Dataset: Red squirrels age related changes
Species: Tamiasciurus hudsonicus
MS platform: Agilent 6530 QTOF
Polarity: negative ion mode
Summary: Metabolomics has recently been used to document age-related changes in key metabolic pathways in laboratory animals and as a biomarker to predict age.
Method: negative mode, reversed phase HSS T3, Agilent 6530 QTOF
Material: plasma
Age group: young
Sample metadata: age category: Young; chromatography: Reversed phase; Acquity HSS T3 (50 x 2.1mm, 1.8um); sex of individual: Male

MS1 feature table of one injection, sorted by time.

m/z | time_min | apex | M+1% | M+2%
163.897 | 24.99 | 2.6e3 | - | -
119.909 | 25.00 | 1.9e3 | - | -
339.200 | 25.01 | 6.4e3 | 21 | -
814.596 | 25.02 | 1.0e4 | 54 | 18
820.562 | 25.02 | 5.1e3 | 45 | -
898.578 | 25.02 | 4.6e3 | 53 | 25
789.608 | 25.02 | 2.0e3 | - | -
842.591 | 25.02 | 5.0e3 | 49 | -
866.590 | 25.02 | 2.1e3 | 49 | -
922.580 | 25.03 | 7.9e3 | 54 | -
748.529 | 25.04 | 8.8e3 | 52 | -
649.461 | 25.04 | 5.0e3 | 39 | 41
712.529 | 25.04 | 4.0e3 | - | -
940.539 | 25.04 | 2.5e3 | 65 | 32
774.545 | 25.06 | 9.2e3 | 54 | -
736.529 | 25.07 | 9.5e3 | 50 | -
804.558 | 25.09 | 3.2e3 | 47 | -
559.473 | 25.11 | 2.1e3 | 42 | -
762.545 | 25.13 | 6.8e3 | 55 | 18
712.529 | 25.15 | 3.1e3 | 43 | -
714.544 | 25.17 | 6.6e3 | 47 | -
916.539 | 25.17 | 3.5e3 | 60 | -
810.528 | 25.17 | 2.2e3 | - | -
774.544 | 25.19 | 8.5e3 | 51 | -
776.560 | 25.19 | 6.2e3 | 41 | 16
859.536 | 25.19 | 3.9e3 | 58 | -
780.556 | 25.19 | 2.6e3 | 69 | 25
610.542 | 25.20 | 1.2e4 | 43 | 10
899.581 | 25.21 | 7.0e3 | 34 | -
842.592 | 25.21 | 3.3e3 | 51 | -
600.513 | 25.21 | 2.3e3 | 44 | 44
792.547 | 25.22 | 2.4e3 | - | -
794.566 | 25.22 | 2.3e3 | 48 | 17
845.586 | 25.22 | 2.2e3 | - | -
882.618 | 25.22 | 6.9e3 | 47 | -
922.577 | 25.22 | 3.0e3 | 48 | -
415.225 | 25.22 | 2.1e3 | - | -
898.579 | 25.23 | 1.3e4 | - | -
948.594 | 25.24 | 2.1e3 | 54 | 50
966.565 | 25.26 | 3.8e3 | 55 | 24
203.972 | 25.27 | 2.4e3 | - | -
818.591 | 25.28 | 1.1e4 | 51 | -
858.616 | 25.28 | 9.4e3 | - | -
231.931 | 25.28 | 3.3e3 | - | -
802.585 | 25.28 | 2.6e3 | 44 | -
886.572 | 25.28 | 2.3e3 | - | -
859.584 | 25.29 | 4.0e3 | - | -
362.946 | 25.31 | 3.1e3 | - | -
864.609 | 25.32 | 3.4e3 | 49 | 19
882.591 | 25.33 | 3.8e3 | - | -
804.573 | 25.33 | 2.8e3 | 55 | 57
883.582 | 25.33 | 2.4e3 | - | -
862.588 | 25.34 | 4.4e3 | 54 | -
794.535 | 25.36 | 5.3e3 | 47 | 18
840.610 | 25.36 | 3.7e3 | - | -
842.549 | 25.37 | 2.3e3 | - | -
936.595 | 25.37 | 3.7e3 | 58 | -
860.560 | 25.37 | 2.2e3 | - | -
136.893 | 25.37 | 1.9e3 | - | -
790.597 | 25.39 | 7.8e3 | 51 | -
675.476 | 25.40 | 4.3e3 | 44 | 45
676.479 | 25.41 | 2.0e3 | - | -
685.505 | 25.42 | 5.0e3 | 49 | 16
173.929 | 25.42 | 1.3e4 | - | -
803.628 | 25.42 | 6.7e3 | 58 | 19
218.955 | 25.42 | 3.1e3 | - | -
129.936 | 25.44 | 1.0e4 | - | -
912.593 | 25.44 | 2.8e3 | - | -
159.947 | 25.44 | 2.3e3 | - | -
838.597 | 25.45 | 7.9e3 | 51 | -
948.594 | 25.45 | 4.7e3 | 62 | -
870.588 | 25.45 | 3.9e3 | 79 | 56
636.557 | 25.46 | 4.0e3 | 46 | -
846.584 | 25.47 | 1.0e4 | 48 | 46
792.558 | 25.47 | 5.1e3 | - | -
661.505 | 25.48 | 4.7e3 | 50 | 13
859.581 | 25.48 | 4.2e3 | - | -
768.555 | 25.48 | 3.2e3 | 54 | -
924.595 | 25.49 | 1.3e4 | 55 | 20
651.476 | 25.49 | 5.0e3 | 41 | 47
818.535 | 25.50 | 4.5e3 | 57 | -
942.556 | 25.51 | 3.4e3 | 65 | -
992.580 | 25.52 | 3.0e3 | 56 | 30
914.570 | 25.52 | 2.5e3 | 54 | -
102.942 | 25.52 | 2.3e3 | - | -
806.592 | 25.53 | 9.4e3 | 45 | -
936.594 | 25.53 | 3.7e3 | 51 | 23
864.610 | 25.53 | 3.2e3 | 67 | -
874.579 | 25.54 | 2.1e3 | 52 | -
814.596 | 25.55 | 2.5e3 | 56 | -
597.305 | 25.56 | 3.6e3 | - | -
656.584 | 25.57 | 4.0e3 | 37 | -
646.556 | 25.57 | 3.2e3 | 51 | 45
742.530 | 25.57 | 2.9e3 | 50 | 20
726.545 | 25.58 | 1.1e4 | 43 | 15
794.534 | 25.58 | 2.5e3 | 44 | -
912.592 | 25.59 | 6.6e3 | 55 | 31
980.576 | 25.59 | 2.3e3 | 64 | 44
902.564 | 25.59 | 2.2e3 | 51 | -
339.200 | 25.60 | 7.5e3 | - | -
834.580 | 25.60 | 4.6e3 | 55 | 42
930.549 | 25.61 | 2.1e3 | 62 | -
898.578 | 25.65 | 2.6e3 | 73 | -
926.567 | 25.65 | 2.6e3 | - | -
908.600 | 25.66 | 7.5e3 | 55 | 16
976.585 | 25.66 | 2.6e3 | 58 | 24
651.476 | 25.67 | 3.3e3 | 50 | 45
614.528 | 25.67 | 1.9e3 | 37 | 38
888.544 | 25.68 | 2.8e3 | - | -
820.550 | 25.69 | 7.7e3 | 48 | -
415.225 | 25.69 | 2.6e3 | 29 | -
852.487 | 25.69 | 2.3e3 | 60 | -
969.578 | 25.73 | 1.9e3 | - | -
918.554 | 25.73 | 4.0e3 | 58 | 27
900.594 | 25.74 | 1.4e4 | 54 | 21
822.578 | 25.74 | 1.1e4 | 49 | 45
744.555 | 25.74 | 4.1e3 | 48 | 15
173.929 | 25.75 | 1.2e4 | - | -
882.622 | 25.76 | 7.0e3 | 57 | -
806.586 | 25.77 | 3.3e3 | 49 | 48
890.566 | 25.77 | 3.3e3 | - | -
884.606 | 25.78 | 4.9e3 | 51 | 21
968.580 | 25.78 | 4.1e3 | 58 | -
796.549 | 25.78 | 3.2e3 | 51 | 17
855.655 | 25.83 | 3.7e3 | 78 | -
701.492 | 25.83 | 3.0e3 | 38 | 41
778.575 | 25.85 | 2.9e3 | 57 | 21
864.609 | 25.88 | 2.3e3 | 60 | -
102.939 | 25.89 | 3.2e3 | - | -
859.604 | 25.90 | 3.6e3 | - | -
776.561 | 25.91 | 2.0e3 | 51 | -
395.390 | 25.93 | 5.0e3 | 35 | -
752.558 | 25.97 | 2.0e3 | - | -
870.620 | 25.98 | 1.9e3 | 57 | -
860.622 | 25.98 | 3.7e3 | - | -
205.840 | 26.00 | 2.5e3 | - | -
173.956 | 26.02 | 4.1e3 | - | -
882.623 | 26.03 | 1.3e4 | 54 | 17
950.610 | 26.03 | 3.4e3 | 63 | 26
872.595 | 26.03 | 3.2e3 | 52 | 40
207.837 | 26.04 | 2.2e3 | - | -
352.917 | 26.04 | 2.1e3 | - | -
207.923 | 26.06 | 2.8e3 | - | -
218.955 | 26.06 | 2.0e3 | - | -
926.610 | 26.10 | 5.8e3 | 55 | 21
994.596 | 26.10 | 2.7e3 | 57 | -
848.594 | 26.11 | 4.6e3 | 48 | 42
916.580 | 26.11 | 2.3e3 | 57 | 49
846.617 | 26.11 | 2.2e3 | - | -
866.630 | 26.12 | 1.9e3 | 50 | -
173.958 | 26.13 | 3.2e3 | - | -
778.576 | 26.14 | 3.1e3 | 50 | 20
628.544 | 26.18 | 5.3e3 | 48 | 40
842.628 | 26.18 | 2.6e3 | 57 | 25
638.573 | 26.18 | 2.5e3 | 45 | -
724.518 | 26.19 | 5.5e3 | 58 | 20
653.492 | 26.19 | 4.1e3 | - | -
754.574 | 26.20 | 3.3e3 | - | -
289.919 | 26.23 | 2.0e3 | - | -
321.210 | 26.25 | 3.9e3 | - | -
102.939 | 26.30 | 3.8e3 | - | -
818.629 | 26.48 | 2.4e3 | 60 | -
831.656 | 26.49 | 3.2e3 | 55 | -
102.941 | 26.51 | 3.5e3 | - | -
102.954 | 26.54 | 2.6e3 | - | -
230.869 | 26.58 | 2.8e3 | - | -
164.923 | 26.58 | 2.2e3 | - | -
173.928 | 26.59 | 5.0e3 | - | -
857.676 | 26.63 | 3.2e3 | 58 | 26
173.926 | 26.66 | 4.4e3 | - | -
770.562 | 26.71 | 3.0e3 | 68 | 28
284.877 | 26.74 | 2.4e3 | - | -
599.321 | 27.03 | 1.1e4 | 30 | 8
102.940 | 27.03 | 3.7e3 | - | -
173.958 | 27.10 | 2.1e3 | - | -
102.934 | 27.22 | 3.4e3 | - | -
102.954 | 27.26 | 2.3e3 | - | -
927.523 | 27.32 | 2.0e3 | - | -
102.942 | 27.37 | 2.8e3 | - | -
861.543 | 27.40 | 2.7e3 | - | -
102.946 | 27.54 | 2.6e3 | - | -
752.550 | 27.56 | 3.0e3 | 55 | -
230.870 | 27.57 | 3.5e3 | - | -
102.941 | 27.61 | 3.4e3 | - | -
102.940 | 27.68 | 3.3e3 | - | -
864.570 | 27.80 | 2.2e3 | - | -
164.924 | 27.91 | 2.1e3 | - | -
102.942 | 28.01 | 3.1e3 | - | -
836.539 | 28.01 | 1.9e3 | - | -
835.535 | 28.08 | 3.6e3 | - | -
806.510 | 28.08 | 1.9e3 | - | -
284.878 | 28.23 | 2.2e3 | - | -
101.025 | 28.29 | 2.7e3 | - | -
164.923 | 28.29 | 2.0e3 | - | -
248.961 | 28.31 | 2.8e3 | - | -
101.025 | 28.51 | 2.7e3 | 12 | -
102.944 | 28.62 | 2.8e3 | - | -
164.924 | 28.84 | 2.0e3 | - | -
102.944 | 28.99 | 2.9e3 | - | -
102.946 | 29.09 | 3.0e3 | - | -
101.025 | 29.19 | 2.6e3 | - | -
164.924 | 29.20 | 1.9e3 | - | -
102.943 | 29.27 | 2.9e3 | - | -
101.024 | 29.59 | 2.5e3 | - | -
164.924 | 29.70 | 2.0e3 | - | -
